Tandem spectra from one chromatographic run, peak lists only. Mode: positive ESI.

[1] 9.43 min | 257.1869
[202.104, 49]
[184.128, 51]
[145.043, 34]
[144.068, 19]
[123.111, 36]
[115.064, 46]
[102.089, 100]
[79.057, 48]
[62.056, 21]
[57.067, 25]

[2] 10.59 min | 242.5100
[202.104, 36]
[162.070, 28]
[145.043, 7]
[123.115, 20]
[102.091, 100]
[95.083, 21]
[82.073, 18]
[81.067, 87]
[62.062, 11]
[58.064, 38]

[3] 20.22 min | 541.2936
[299.117, 18]
[298.108, 100]
[280.086, 10]
[272.123, 8]
[244.083, 6]
[240.194, 12]
[202.096, 6]
[196.035, 4]
[152.062, 11]
[86.057, 14]

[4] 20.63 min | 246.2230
[184.051, 53]
[180.169, 33]
[113.087, 79]
[96.088, 48]
[85.091, 37]
[81.066, 42]
[79.052, 42]
[71.046, 39]
[70.063, 100]
[67.051, 36]

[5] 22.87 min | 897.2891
[393.082, 35]
[341.291, 6]
[337.023, 100]
[238.100, 6]
[163.013, 4]
[83.055, 4]
[57.071, 27]

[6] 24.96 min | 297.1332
[280.192, 13]
[161.135, 5]
[147.060, 5]
[133.064, 100]
[105.069, 14]
[99.076, 5]
[71.047, 10]
[69.053, 22]

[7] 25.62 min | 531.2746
[133.061, 4]
[120.089, 5]
[119.083, 100]
[111.046, 11]
[105.071, 5]
[91.051, 11]
[83.051, 4]
[77.038, 21]
[69.033, 15]
[67.052, 6]

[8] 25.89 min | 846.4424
[147.069, 4]
[136.078, 5]
[135.078, 38]
[129.052, 7]
[119.085, 100]
[111.041, 10]
[107.081, 18]
[97.028, 10]
[83.045, 6]
[61.030, 4]

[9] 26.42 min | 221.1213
[193.118, 50]
[179.103, 22]
[165.053, 33]
[145.066, 18]
[137.086, 7]
[137.057, 26]
[133.103, 24]
[105.063, 4]
[91.055, 24]
[57.069, 100]

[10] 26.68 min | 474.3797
[215.127, 100]
[126.148, 4]
[125.092, 16]
[58.060, 8]

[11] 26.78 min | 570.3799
[293.248, 2]
[277.180, 3]
[221.117, 100]
[203.107, 55]
[179.104, 18]
[175.112, 17]
[165.055, 27]
[161.095, 67]
[91.056, 2]
[57.070, 33]

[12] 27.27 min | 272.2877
[255.172, 58]
[254.250, 100]
[244.264, 63]
[95.082, 46]
[72.044, 53]
[71.085, 72]
[62.060, 58]
[57.069, 35]

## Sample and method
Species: Vibrio cholerae
Acquired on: 6530A Q-TOF LC/MS
Strain: O1 El Tor A1552 smooth variant
Medium: Lysogeny Broth
Study: Vibrio cholerae in planktonic and biofilm growth modes exposed to Ag nanoparticles
Accession: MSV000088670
